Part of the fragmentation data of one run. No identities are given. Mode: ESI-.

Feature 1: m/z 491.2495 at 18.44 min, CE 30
| m/z | rel. int. |
|---|---|
| 59.014 | 100 |
| 195.975 | 37 |
| 231.233 | 49 |
| 295.030 | 37 |
| 302.809 | 41 |
| 322.723 | 41 |
| 371.096 | 46 |
| 425.120 | 38 |

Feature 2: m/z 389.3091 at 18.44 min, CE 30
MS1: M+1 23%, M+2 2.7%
| m/z | rel. int. |
|---|---|
| 59.014 | 100 |

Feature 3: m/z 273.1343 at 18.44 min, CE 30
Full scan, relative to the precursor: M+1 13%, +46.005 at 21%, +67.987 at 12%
| m/z | rel. int. |
|---|---|
| 59.014 | 96 |
| 87.009 | 36 |
| 144.857 | 24 |
| 213.078 | 96 |
| 273.137 | 100 |

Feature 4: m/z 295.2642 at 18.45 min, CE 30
| m/z | rel. int. |
|---|---|
| 84.880 | 14 |
| 295.266 | 100 |

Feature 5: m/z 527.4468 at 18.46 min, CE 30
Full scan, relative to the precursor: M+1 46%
| m/z | rel. int. |
|---|---|
| 59.014 | 8 |
| 61.989 | 8 |
| 121.029 | 20 |
| 199.930 | 7 |
| 395.358 | 7 |
| 527.448 | 100 |

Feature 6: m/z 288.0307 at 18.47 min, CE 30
| m/z | rel. int. |
|---|---|
| 59.014 | 100 |
| 203.973 | 15 |
| 227.973 | 17 |
| 228.981 | 4 |

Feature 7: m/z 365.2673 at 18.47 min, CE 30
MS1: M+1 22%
| m/z | rel. int. |
|---|---|
| 52.028 | 11 |
| 162.232 | 9 |
| 201.025 | 11 |
| 281.521 | 12 |
| 283.264 | 100 |

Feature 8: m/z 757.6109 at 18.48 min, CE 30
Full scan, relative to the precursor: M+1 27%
| m/z | rel. int. |
|---|---|
| 100.872 | 12 |
| 152.996 | 26 |
| 162.180 | 12 |
| 213.977 | 12 |
| 225.851 | 10 |
| 277.218 | 24 |
| 302.190 | 12 |
| 303.233 | 100 |
| 305.249 | 18 |
| 445.114 | 11 |
| 694.277 | 13 |
| 713.995 | 13 |

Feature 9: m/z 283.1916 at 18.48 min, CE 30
| m/z | rel. int. |
|---|---|
| 201.026 | 100 |

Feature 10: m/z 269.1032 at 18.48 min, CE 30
| m/z | rel. int. |
|---|---|
| 50.023 | 51 |
| 103.115 | 52 |
| 143.072 | 100 |
| 207.253 | 51 |
| 225.150 | 61 |

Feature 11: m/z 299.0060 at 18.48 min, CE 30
| m/z | rel. int. |
|---|---|
| 59.014 | 71 |
| 87.009 | 34 |
| 217.004 | 100 |

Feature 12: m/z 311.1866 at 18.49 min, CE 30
| m/z | rel. int. |
|---|---|
| 223.209 | 100 |

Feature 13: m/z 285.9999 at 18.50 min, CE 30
| m/z | rel. int. |
|---|---|
| 54.094 | 15 |
| 59.014 | 100 |
| 66.347 | 15 |
| 80.434 | 15 |
| 158.641 | 19 |
| 252.456 | 17 |

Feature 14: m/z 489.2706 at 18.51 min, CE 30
| m/z | rel. int. |
|---|---|
| 59.014 | 100 |
| 87.009 | 63 |
| 270.288 | 25 |
| 421.347 | 34 |

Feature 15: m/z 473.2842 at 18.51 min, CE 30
| m/z | rel. int. |
|---|---|
| 59.014 | 35 |
| 61.989 | 8 |
| 87.009 | 9 |
| 393.112 | 9 |
| 473.281 | 100 |

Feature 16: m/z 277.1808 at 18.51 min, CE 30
| m/z | rel. int. |
|---|---|
| 59.014 | 52 |
| 134.902 | 20 |
| 139.131 | 18 |
| 252.310 | 18 |
| 270.057 | 21 |
| 277.183 | 100 |

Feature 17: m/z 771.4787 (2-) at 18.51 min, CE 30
| m/z | rel. int. |
|---|---|
| 152.996 | 10 |
| 303.233 | 100 |
| 304.236 | 14 |
| 439.223 | 12 |

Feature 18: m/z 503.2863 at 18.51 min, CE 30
| m/z | rel. int. |
|---|---|
| 54.765 | 46 |
| 59.014 | 100 |
| 100.763 | 54 |
| 100.934 | 46 |
| 225.284 | 43 |

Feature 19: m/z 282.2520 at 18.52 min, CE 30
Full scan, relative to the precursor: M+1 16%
| m/z | rel. int. |
|---|---|
| 59.583 | 6 |
| 154.495 | 6 |
| 201.027 | 9 |
| 282.252 | 100 |

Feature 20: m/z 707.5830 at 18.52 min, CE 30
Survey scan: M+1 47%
| m/z | rel. int. |
|---|---|
| 101.731 | 100 |
| 229.913 | 90 |
| 427.618 | 92 |

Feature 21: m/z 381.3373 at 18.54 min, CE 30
| m/z | rel. int. |
|---|---|
| 56.958 | 26 |
| 184.191 | 28 |
| 217.004 | 73 |
| 333.043 | 28 |
| 381.338 | 100 |

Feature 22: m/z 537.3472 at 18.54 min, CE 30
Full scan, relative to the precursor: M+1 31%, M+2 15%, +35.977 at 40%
| m/z | rel. int. |
|---|---|
| 59.014 | 100 |
| 61.988 | 54 |
| 209.265 | 33 |
| 429.382 | 33 |
| 477.324 | 51 |
| 494.517 | 38 |

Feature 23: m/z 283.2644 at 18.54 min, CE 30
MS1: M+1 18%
| m/z | rel. int. |
|---|---|
| 201.026 | 1 |
| 283.264 | 100 |

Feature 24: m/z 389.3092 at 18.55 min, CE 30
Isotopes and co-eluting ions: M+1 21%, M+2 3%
| m/z | rel. int. |
|---|---|
| 59.014 | 100 |

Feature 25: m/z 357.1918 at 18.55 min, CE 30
| m/z | rel. int. |
|---|---|
| 56.631 | 38 |
| 59.014 | 100 |
| 73.505 | 40 |
| 80.429 | 29 |
| 87.009 | 34 |
| 357.189 | 52 |

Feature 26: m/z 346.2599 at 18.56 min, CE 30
| m/z | rel. int. |
|---|---|
| 52.074 | 11 |
| 59.014 | 100 |
| 66.209 | 14 |
| 67.724 | 12 |
| 70.744 | 13 |
| 81.191 | 12 |
| 84.796 | 12 |
| 87.211 | 11 |

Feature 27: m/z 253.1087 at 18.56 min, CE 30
| m/z | rel. int. |
|---|---|
| 157.967 | 20 |
| 169.093 | 22 |
| 171.103 | 31 |
| 209.154 | 100 |

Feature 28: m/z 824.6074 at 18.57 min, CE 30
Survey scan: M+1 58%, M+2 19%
| m/z | rel. int. |
|---|---|
| 97.066 | 4 |
| 100.934 | 100 |
| 158.976 | 60 |

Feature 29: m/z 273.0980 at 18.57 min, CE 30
| m/z | rel. int. |
|---|---|
| 59.014 | 100 |
| 87.009 | 44 |
| 213.077 | 78 |
| 273.101 | 57 |

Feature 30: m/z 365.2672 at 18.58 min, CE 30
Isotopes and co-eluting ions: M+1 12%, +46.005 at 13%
| m/z | rel. int. |
|---|---|
| 59.014 | 19 |
| 283.264 | 100 |
| 283.296 | 10 |
| 293.926 | 9 |
| 365.269 | 20 |

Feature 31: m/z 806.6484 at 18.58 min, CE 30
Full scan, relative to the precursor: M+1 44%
| m/z | rel. int. |
|---|---|
| 95.089 | 6 |
| 121.737 | 6 |
| 141.017 | 100 |
| 147.391 | 7 |

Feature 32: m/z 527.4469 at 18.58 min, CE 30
| m/z | rel. int. |
|---|---|
| 59.014 | 17 |
| 61.989 | 29 |
| 121.030 | 15 |
| 527.447 | 100 |

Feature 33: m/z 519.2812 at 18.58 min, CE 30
| m/z | rel. int. |
|---|---|
| 59.014 | 100 |
| 70.097 | 32 |
| 97.066 | 35 |
| 112.985 | 55 |
| 143.072 | 35 |
| 151.955 | 31 |
| 181.810 | 30 |
| 215.272 | 31 |
| 305.374 | 29 |
| 327.147 | 33 |

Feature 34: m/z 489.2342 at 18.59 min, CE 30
| m/z | rel. int. |
|---|---|
| 59.014 | 100 |
| 216.840 | 41 |
| 258.094 | 34 |
| 380.029 | 32 |

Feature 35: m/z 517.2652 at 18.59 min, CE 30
| m/z | rel. int. |
|---|---|
| 59.014 | 100 |
| 91.980 | 35 |
| 264.864 | 35 |
| 394.143 | 35 |

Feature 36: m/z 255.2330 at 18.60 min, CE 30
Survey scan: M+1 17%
| m/z | rel. int. |
|---|---|
| 173.046 | 1 |
| 255.233 | 100 |

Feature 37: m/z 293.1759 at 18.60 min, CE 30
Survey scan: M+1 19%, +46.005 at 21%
| m/z | rel. int. |
|---|---|
| 174.847 | 32 |
| 193.161 | 100 |
| 219.824 | 31 |
| 249.187 | 67 |
| 293.178 | 67 |

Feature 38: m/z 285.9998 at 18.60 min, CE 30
| m/z | rel. int. |
|---|---|
| 59.014 | 100 |
| 201.896 | 19 |
| 201.980 | 21 |
| 225.976 | 21 |

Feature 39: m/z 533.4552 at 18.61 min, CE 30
| m/z | rel. int. |
|---|---|
| 59.014 | 31 |
| 61.989 | 29 |
| 100.934 | 34 |
| 176.934 | 36 |
| 451.449 | 100 |

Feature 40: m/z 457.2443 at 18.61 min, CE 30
| m/z | rel. int. |
|---|---|
| 59.014 | 100 |
| 90.893 | 42 |
| 106.033 | 41 |
| 185.079 | 39 |

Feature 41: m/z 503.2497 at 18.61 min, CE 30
| m/z | rel. int. |
|---|---|
| 59.014 | 100 |
| 62.955 | 74 |
| 90.062 | 60 |
| 131.098 | 58 |
| 291.722 | 61 |
| 344.131 | 63 |
| 476.506 | 61 |

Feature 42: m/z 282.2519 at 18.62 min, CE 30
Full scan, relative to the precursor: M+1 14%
| m/z | rel. int. |
|---|---|
| 99.046 | 10 |
| 138.838 | 8 |
| 177.860 | 9 |
| 201.027 | 11 |
| 282.252 | 100 |

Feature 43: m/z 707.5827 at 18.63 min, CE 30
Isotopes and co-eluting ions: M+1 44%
| m/z | rel. int. |
|---|---|
| 94.758 | 82 |
| 135.517 | 90 |
| 189.942 | 87 |
| 330.314 | 90 |
| 339.512 | 82 |
| 650.902 | 100 |

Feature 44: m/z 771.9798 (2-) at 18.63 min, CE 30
| m/z | rel. int. |
|---|---|
| 152.997 | 14 |
| 237.254 | 5 |
| 303.233 | 100 |
| 303.276 | 7 |
| 304.236 | 24 |
| 439.229 | 11 |
| 996.455 | 6 |

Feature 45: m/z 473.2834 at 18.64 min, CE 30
| m/z | rel. int. |
|---|---|
| 59.014 | 38 |
| 87.009 | 8 |
| 348.145 | 8 |
| 451.947 | 8 |
| 473.282 | 100 |

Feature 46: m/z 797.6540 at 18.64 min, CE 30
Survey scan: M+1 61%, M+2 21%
| m/z | rel. int. |
|---|---|
| 123.129 | 88 |
| 208.942 | 75 |
| 474.075 | 100 |
| 565.737 | 89 |

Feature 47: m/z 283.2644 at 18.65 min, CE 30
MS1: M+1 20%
| m/z | rel. int. |
|---|---|
| 201.025 | 1 |
| 283.264 | 100 |

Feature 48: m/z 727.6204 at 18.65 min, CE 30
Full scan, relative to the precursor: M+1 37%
| m/z | rel. int. |
|---|---|
| 94.856 | 47 |
| 164.859 | 50 |
| 207.762 | 48 |
| 281.250 | 100 |
| 608.191 | 51 |

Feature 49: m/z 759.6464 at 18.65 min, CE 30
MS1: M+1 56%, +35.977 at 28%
| m/z | rel. int. |
|---|---|
| 113.654 | 88 |
| 206.510 | 90 |
| 225.810 | 100 |
| 345.064 | 98 |
| 421.132 | 100 |

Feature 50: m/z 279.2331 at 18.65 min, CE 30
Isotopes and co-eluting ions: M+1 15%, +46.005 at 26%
| m/z | rel. int. |
|---|---|
| 50.951 | 8 |
| 53.801 | 8 |
| 133.592 | 8 |
| 152.142 | 10 |
| 234.504 | 9 |
| 279.233 | 100 |

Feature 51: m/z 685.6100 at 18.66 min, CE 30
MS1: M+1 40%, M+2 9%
| m/z | rel. int. |
|---|---|
| 109.351 | 94 |
| 140.590 | 75 |
| 152.464 | 81 |
| 572.057 | 88 |
| 625.625 | 100 |
| 671.540 | 86 |

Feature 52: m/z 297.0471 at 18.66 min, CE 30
| m/z | rel. int. |
|---|---|
| 55.939 | 45 |
| 59.014 | 40 |
| 93.951 | 40 |
| 236.997 | 49 |
| 297.048 | 100 |

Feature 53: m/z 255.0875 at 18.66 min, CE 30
| m/z | rel. int. |
|---|---|
| 173.046 | 100 |

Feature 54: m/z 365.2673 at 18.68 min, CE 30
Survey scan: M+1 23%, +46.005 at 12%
| m/z | rel. int. |
|---|---|
| 59.014 | 9 |
| 186.259 | 9 |
| 236.322 | 8 |
| 283.265 | 100 |
| 365.266 | 17 |

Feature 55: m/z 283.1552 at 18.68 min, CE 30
| m/z | rel. int. |
|---|---|
| 201.026 | 100 |

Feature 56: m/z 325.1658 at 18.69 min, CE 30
| m/z | rel. int. |
|---|---|
| 59.014 | 100 |
| 325.165 | 80 |

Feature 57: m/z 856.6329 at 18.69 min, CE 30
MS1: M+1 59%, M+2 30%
| m/z | rel. int. |
|---|---|
| 100.934 | 100 |
| 104.990 | 36 |
| 158.976 | 62 |
| 833.181 | 39 |

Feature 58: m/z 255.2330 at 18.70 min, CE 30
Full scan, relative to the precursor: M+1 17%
| m/z | rel. int. |
|---|---|
| 173.045 | 1 |
| 255.233 | 100 |

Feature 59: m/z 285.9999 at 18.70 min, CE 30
| m/z | rel. int. |
|---|---|
| 59.014 | 100 |
| 67.897 | 16 |
| 87.009 | 18 |

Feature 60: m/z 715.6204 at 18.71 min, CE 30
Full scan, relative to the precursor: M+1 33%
| m/z | rel. int. |
|---|---|
| 80.886 | 76 |
| 83.464 | 70 |
| 113.665 | 71 |
| 170.154 | 96 |
| 299.746 | 100 |

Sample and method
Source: Caenorhabditis elegans
Acquired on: Thermo Orbitrap ID-X Tribrid
Preparation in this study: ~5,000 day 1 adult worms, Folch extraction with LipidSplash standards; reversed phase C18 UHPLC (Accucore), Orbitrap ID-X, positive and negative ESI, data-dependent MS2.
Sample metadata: time: day 1 adult; medium: NGM plates with OP50, 51 mM NaCl; method: negative mode lipidomics, C18; material: whole worms (day 1 adults); genotype: osm-8(dr170) mutant
Study: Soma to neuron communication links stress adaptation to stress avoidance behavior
